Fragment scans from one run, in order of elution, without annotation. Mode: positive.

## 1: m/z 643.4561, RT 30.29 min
peaks = [(283.2630, 43), (284.2705, 17), (309.2794, 100), (310.2807, 25), (311.2879, 9), (495.3613, 7), (625.4860, 7), (629.4698, 10), (640.5893, 67), (641.5906, 65)]

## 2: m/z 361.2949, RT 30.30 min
peaks = [(107.0992, 55), (111.0504, 56), (116.0610, 63), (122.0694, 72), (172.1145, 51), (264.1753, 59), (271.3022, 55), (318.1167, 51), (344.2194, 61), (359.2843, 100)]

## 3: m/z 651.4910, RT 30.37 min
peaks = [(117.0913, 100), (291.2136, 39), (307.2655, 47), (309.2813, 49), (349.2544, 39), (483.3646, 48), (484.3572, 33), (511.4644, 31), (537.4714, 35), (649.4186, 46)]

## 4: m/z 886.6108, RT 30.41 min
peaks = [(95.0494, 21), (109.0955, 22), (131.0689, 21), (283.2698, 100), (284.2829, 37), (285.2960, 22), (367.2485, 28), (483.4164, 27), (505.2999, 24), (871.5601, 47)]

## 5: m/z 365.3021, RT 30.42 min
peaks = [(109.0864, 41), (125.0367, 31), (125.1544, 36), (151.0974, 31), (271.2519, 63), (277.2153, 58), (289.2721, 33), (346.3092, 33), (347.3062, 100), (363.2488, 61)]

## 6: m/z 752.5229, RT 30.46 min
peaks = [(133.0852, 13), (292.7246, 23), (309.2354, 10), (565.5192, 11), (566.5280, 10), (613.4140, 13), (735.4985, 9), (749.5574, 19), (750.5651, 17), (752.5144, 100)]

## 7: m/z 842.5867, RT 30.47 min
peaks = [(111.0438, 7), (283.2644, 100), (284.2632, 32), (285.2605, 24), (295.1226, 5), (357.1365, 9), (457.3090, 6), (826.5638, 28), (827.5441, 11), (842.5862, 34)]

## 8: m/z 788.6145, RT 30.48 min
peaks = [(291.2345, 5), (315.1728, 4), (411.2525, 5), (493.4026, 6), (525.3886, 4), (771.5792, 11), (772.5866, 8), (773.5662, 5), (775.5833, 5), (788.6042, 100)]

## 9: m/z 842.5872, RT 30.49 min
peaks = [(117.0895, 12), (133.0833, 11), (283.2647, 100), (284.2687, 68), (350.6811, 9), (367.3436, 12), (485.3773, 9), (826.5607, 35), (827.5663, 11), (842.5812, 32)]

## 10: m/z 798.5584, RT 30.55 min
peaks = [(99.0415, 6), (283.2629, 100), (284.2669, 29), (285.2526, 5), (357.1500, 6), (423.3032, 5), (781.5342, 15), (782.5349, 18), (783.5272, 7), (798.5500, 41)]

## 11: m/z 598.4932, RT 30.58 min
peaks = [(117.0906, 13), (133.0867, 12), (301.2730, 52), (309.1863, 15), (309.2812, 100), (310.2832, 25), (415.2619, 18), (485.3928, 15), (581.4551, 32), (598.4874, 28)]

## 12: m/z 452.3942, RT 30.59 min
peaks = [(133.0880, 12), (285.2779, 14), (286.2833, 2), (329.3065, 3), (347.3115, 3), (391.3450, 8), (419.3808, 2), (435.3673, 100), (436.3726, 20), (437.3746, 4)]

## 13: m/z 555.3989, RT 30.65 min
peaks = [(102.0886, 3), (133.0848, 4), (270.2759, 4), (287.2570, 2), (291.2385, 4), (298.3083, 3), (309.2792, 100), (310.2836, 17), (311.2911, 7), (411.3544, 3)]

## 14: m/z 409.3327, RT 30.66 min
peaks = [(107.0659, 3), (133.0835, 8), (195.1282, 2), (285.2764, 2), (286.2810, 3), (347.3152, 2), (391.3427, 62), (392.3438, 18), (393.3449, 3), (409.3286, 100)]

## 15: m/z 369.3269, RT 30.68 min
peaks = [(324.3287, 100), (335.2930, 60), (367.3233, 85)]

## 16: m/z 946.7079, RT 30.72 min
peaks = [(115.0794, 100), (116.0806, 78), (331.2268, 82), (369.8268, 57), (408.7985, 60), (411.3250, 73), (413.1908, 57), (480.2502, 60), (542.3647, 57), (931.6859, 97)]

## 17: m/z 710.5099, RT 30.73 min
peaks = [(283.2639, 100), (284.2633, 20), (299.2640, 6), (314.7335, 6), (409.3134, 7), (523.4700, 7), (693.4733, 32), (694.4904, 18), (707.4658, 6), (710.5048, 24)]

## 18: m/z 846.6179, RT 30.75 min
peaks = [(283.2613, 100), (284.2660, 70), (285.2884, 8), (314.7240, 10), (329.7555, 8), (409.3325, 8), (471.0970, 6), (830.5981, 28), (831.5959, 7), (846.6105, 23)]

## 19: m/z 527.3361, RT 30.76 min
peaks = [(107.0850, 11), (255.2360, 22), (327.1978, 23), (328.1956, 12), (353.3024, 100), (354.3057, 23), (489.2922, 10), (509.3886, 11), (525.3465, 16), (527.3339, 13)]

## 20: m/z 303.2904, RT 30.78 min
peaks = [(89.0518, 45), (90.9438, 58), (94.0578, 48), (109.0991, 100), (121.0572, 58), (123.1203, 73), (284.2994, 37), (285.1496, 48), (301.0770, 49), (301.2126, 45)]

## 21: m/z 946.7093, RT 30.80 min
peaks = [(332.2566, 34), (362.1956, 79), (363.1908, 34), (418.2499, 89), (446.2374, 34), (474.3099, 100), (475.3009, 54), (552.3578, 35), (563.2528, 34), (565.3121, 35)]

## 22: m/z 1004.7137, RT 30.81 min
peaks = [(133.0824, 3), (309.2795, 100), (310.2808, 37), (311.2869, 4), (987.6821, 3), (1004.7121, 80)]

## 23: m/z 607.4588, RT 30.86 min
peaks = [(117.0898, 44), (291.2199, 43), (349.2508, 29), (355.0667, 100), (356.0720, 31), (407.3065, 38), (465.3313, 21), (538.3298, 40), (566.3295, 56), (605.4424, 18)]

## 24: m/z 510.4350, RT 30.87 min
peaks = [(130.0684, 4), (275.1560, 4), (283.2586, 3), (301.2725, 18), (302.2732, 4), (309.2859, 12), (310.2829, 4), (493.4040, 6), (508.3657, 7), (508.5803, 100)]

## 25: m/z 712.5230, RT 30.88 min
peaks = [(109.0954, 4), (283.2826, 3), (291.2219, 4), (292.7248, 4), (299.2583, 7), (331.2486, 5), (357.1538, 3), (523.4344, 3), (710.4999, 4), (712.5208, 100)]

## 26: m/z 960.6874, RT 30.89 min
peaks = [(109.1011, 6), (133.0859, 5), (309.2812, 100), (310.2846, 76), (311.2822, 13), (353.2254, 3), (631.4871, 2), (944.6589, 11), (945.6594, 5), (960.6927, 19)]

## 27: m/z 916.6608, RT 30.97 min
peaks = [(109.1003, 11), (119.0890, 11), (121.0925, 9), (309.2794, 100), (310.2789, 76), (311.2852, 59), (343.7454, 12), (733.6510, 11), (900.6154, 13), (901.6399, 11)]

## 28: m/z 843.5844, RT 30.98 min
peaks = [(101.0558, 50), (107.0038, 51), (112.0502, 55), (283.2643, 100), (322.7831, 51), (354.2076, 53), (417.1901, 68), (426.3204, 56), (527.3289, 67), (843.5892, 72)]

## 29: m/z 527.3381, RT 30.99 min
peaks = [(95.0785, 12), (133.1023, 19), (270.3033, 9), (327.2050, 37), (337.6751, 7), (353.3061, 43), (354.3021, 22), (524.6001, 100), (525.3882, 17), (525.6281, 23)]

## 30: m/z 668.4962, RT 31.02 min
peaks = [(109.0943, 4), (171.1408, 5), (199.1673, 3), (283.2674, 11), (309.2849, 8), (369.3286, 3), (635.4182, 4), (653.4861, 7), (666.4529, 3), (668.4982, 100)]

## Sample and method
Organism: Bacteria (unidentified marine isolate)
Acquired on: micrOTOF-Q II
Preparation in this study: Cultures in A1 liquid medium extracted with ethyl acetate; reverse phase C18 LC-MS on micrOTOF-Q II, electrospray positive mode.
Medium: A1 liquid medium
Material: bacterial culture extract
Insecticidal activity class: C
Method: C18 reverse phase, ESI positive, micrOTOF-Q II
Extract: ethyl acetate
Data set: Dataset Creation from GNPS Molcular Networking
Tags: Marine, Bacteria
